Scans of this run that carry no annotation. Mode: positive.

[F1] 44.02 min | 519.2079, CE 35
333.360 (48); 359.693 (11); 362.205 (28); 373.263 (40); 421.900 (71); 473.125 (22); 475.883 (16); 485.411 (11); 501.135 (15); 501.762 (36); 504.943 (12); 508.945 (75); 510.560 (100)

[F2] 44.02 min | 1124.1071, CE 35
407.590 (100)

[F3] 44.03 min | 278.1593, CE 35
122.053 (4); 142.815 (11); 153.043 (14); 164.967 (4); 187.129 (5); 196.925 (3); 207.131 (15); 212.990 (3); 215.011 (31); 229.270 (18); 237.120 (30); 241.029 (5); 242.093 (24); 247.027 (13); 259.974 (100); 260.937 (15)

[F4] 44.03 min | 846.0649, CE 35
620.940 (100); 719.750 (19); 809.825 (66); 823.179 (46); 827.857 (15); 842.264 (18)

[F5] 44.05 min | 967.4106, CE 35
412.138 (79); 936.884 (100)

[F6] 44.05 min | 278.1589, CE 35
70.984 (11); 97.045 (6); 115.117 (22); 143.046 (8); 168.871 (9); 222.187 (8); 229.097 (12); 233.830 (22); 236.757 (33); 241.985 (91); 242.885 (100); 247.222 (24); 260.195 (14); 261.123 (18); 269.918 (30)

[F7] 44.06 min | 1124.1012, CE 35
567.676 (16); 814.439 (24); 1106.170 (100)

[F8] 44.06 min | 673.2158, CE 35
415.771 (7); 456.787 (7); 539.181 (4); 567.392 (6); 585.017 (7); 609.210 (11); 626.663 (15); 634.739 (35); 645.682 (46); 653.027 (20); 655.428 (19); 656.318 (6); 661.818 (100)

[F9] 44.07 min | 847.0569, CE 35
656.599 (12); 709.284 (39); 775.030 (17); 790.042 (19); 817.124 (100); 819.739 (11); 828.571 (58); 829.501 (22); 838.455 (34)

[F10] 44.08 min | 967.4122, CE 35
726.833 (100)

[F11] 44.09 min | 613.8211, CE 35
455.087 (100)

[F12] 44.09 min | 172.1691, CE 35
76.977 (7); 85.889 (9); 89.048 (16); 90.073 (14); 107.866 (6); 112.939 (7); 116.047 (34); 126.884 (11); 127.832 (4); 135.902 (4); 153.917 (100); 155.143 (27); 160.105 (18)

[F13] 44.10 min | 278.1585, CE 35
115.133 (9); 117.052 (18); 124.905 (47); 141.003 (17); 151.089 (20); 201.185 (54); 203.850 (71); 207.149 (14); 214.835 (72); 228.784 (48); 232.852 (36); 235.016 (36); 237.019 (91); 243.287 (42); 260.071 (96); 261.055 (100)

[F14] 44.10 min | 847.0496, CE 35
657.954 (25); 721.905 (33); 751.261 (100); 788.608 (28); 792.379 (14); 801.372 (20); 810.867 (24); 816.589 (45); 818.614 (46); 828.732 (31)

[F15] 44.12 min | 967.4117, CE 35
381.096 (100); 845.926 (69); 905.025 (68)

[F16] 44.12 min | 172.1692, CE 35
89.797 (18); 130.935 (100); 144.226 (10); 149.047 (23); 154.209 (11); 154.893 (41)

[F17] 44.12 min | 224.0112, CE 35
174.047 (6); 175.067 (6); 177.030 (3); 182.921 (100); 200.838 (13); 207.018 (26)

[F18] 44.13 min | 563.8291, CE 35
357.383 (100); 523.199 (49)

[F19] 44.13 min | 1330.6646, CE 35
797.929 (100); 817.397 (38); 1027.732 (44); 1062.241 (37)

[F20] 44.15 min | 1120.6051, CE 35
700.741 (100); 761.884 (27); 765.801 (46)

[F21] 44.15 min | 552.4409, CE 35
323.085 (40); 371.108 (10); 398.918 (14); 438.938 (76); 479.277 (67); 492.776 (36); 495.932 (23); 507.899 (24); 511.033 (34); 516.303 (11); 529.071 (100); 534.423 (72); 535.647 (43); 543.945 (30); 545.712 (80); 550.721 (27)

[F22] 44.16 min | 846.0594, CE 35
666.083 (92); 811.125 (100); 827.376 (81)

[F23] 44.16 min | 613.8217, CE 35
412.977 (11); 442.196 (18); 515.080 (11); 525.982 (4); 557.049 (18); 559.810 (25); 560.425 (100); 567.492 (13); 568.763 (4); 571.021 (61); 572.121 (25); 576.958 (41); 592.110 (6); 593.022 (35); 594.409 (22)

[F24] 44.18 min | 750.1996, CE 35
684.898 (31); 714.694 (38); 726.352 (100); 732.777 (8)

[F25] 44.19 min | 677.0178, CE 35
544.579 (100); 632.195 (60); 635.520 (19)

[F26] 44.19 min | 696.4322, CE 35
251.852 (32); 353.350 (4); 389.079 (3); 397.195 (12); 529.364 (6); 591.414 (7); 625.240 (14); 637.461 (13); 639.869 (4); 644.652 (30); 660.112 (14); 661.436 (4); 674.742 (3); 678.389 (9); 679.275 (100)

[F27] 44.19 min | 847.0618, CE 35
295.361 (40); 730.283 (46); 751.304 (8); 785.097 (14); 808.511 (79); 814.633 (34); 819.908 (40); 828.692 (100); 834.972 (59)

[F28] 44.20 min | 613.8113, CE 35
223.989 (100); 311.264 (87); 324.118 (70); 356.854 (71)

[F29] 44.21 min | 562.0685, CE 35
274.080 (100)

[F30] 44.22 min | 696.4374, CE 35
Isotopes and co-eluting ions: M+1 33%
265.117 (3); 529.119 (6); 543.006 (5); 592.214 (4); 632.967 (7); 649.872 (5); 660.177 (4); 661.399 (6); 666.073 (5); 673.389 (5); 679.255 (100)

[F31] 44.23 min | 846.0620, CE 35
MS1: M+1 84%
736.551 (56); 749.333 (85); 810.812 (86); 820.286 (40); 838.064 (100)

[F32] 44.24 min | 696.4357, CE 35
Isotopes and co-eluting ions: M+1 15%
265.205 (13); 485.354 (32); 512.502 (7); 529.143 (10); 572.026 (8); 573.253 (6); 678.317 (20); 678.962 (59); 679.562 (100); 687.382 (20)

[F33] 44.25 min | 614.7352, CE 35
348.787 (10); 468.116 (38); 489.295 (58); 500.134 (12); 553.041 (28); 560.306 (48); 570.768 (20); 578.265 (53); 578.882 (100); 587.477 (21); 594.424 (16); 595.712 (10); 597.964 (73); 605.568 (14)

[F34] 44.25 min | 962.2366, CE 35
444.595 (14); 483.604 (38); 918.579 (27); 959.589 (100)

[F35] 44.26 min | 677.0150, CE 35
417.188 (24); 425.197 (73); 483.814 (100)

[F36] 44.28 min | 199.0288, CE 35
71.096 (3); 78.977 (4); 80.958 (12); 82.946 (23); 83.989 (4); 84.910 (3); 93.063 (16); 96.938 (51); 98.025 (7); 101.055 (3); 108.021 (9); 109.127 (5); 114.067 (15); 121.026 (32); 123.062 (4); 124.092 (6); 125.060 (9); 128.984 (5); 153.023 (5); 154.951 (5); 158.020 (69); 163.084 (20); 164.062 (3); 171.128 (7); 181.003 (100)

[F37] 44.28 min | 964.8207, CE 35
360.905 (19); 600.229 (6); 782.965 (74); 870.475 (47); 942.379 (100); 950.479 (66)

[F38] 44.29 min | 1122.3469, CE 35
443.174 (11); 668.068 (7); 675.143 (25); 758.062 (17); 765.635 (34); 778.168 (48); 790.116 (26); 878.109 (29); 879.161 (13); 885.632 (16); 890.110 (50); 958.027 (6); 990.151 (100); 991.119 (15); 1085.717 (36)

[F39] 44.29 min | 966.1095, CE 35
600.030 (33); 722.108 (77); 834.810 (27); 859.612 (19); 915.870 (46); 943.909 (100); 949.389 (26)

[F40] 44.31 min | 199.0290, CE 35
66.900 (8); 68.992 (8); 81.024 (8); 82.979 (3); 92.956 (24); 96.024 (13); 110.965 (12); 121.059 (40); 122.034 (10); 123.084 (4); 125.003 (4); 128.113 (11); 128.855 (3); 135.129 (13); 139.051 (15); 152.149 (16); 157.875 (100); 162.857 (14); 163.933 (12); 180.034 (10); 181.114 (86); 181.985 (11)

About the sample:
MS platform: LTQ-FT (Thermo Fisher Scientific)
Sample: blank injection
Title: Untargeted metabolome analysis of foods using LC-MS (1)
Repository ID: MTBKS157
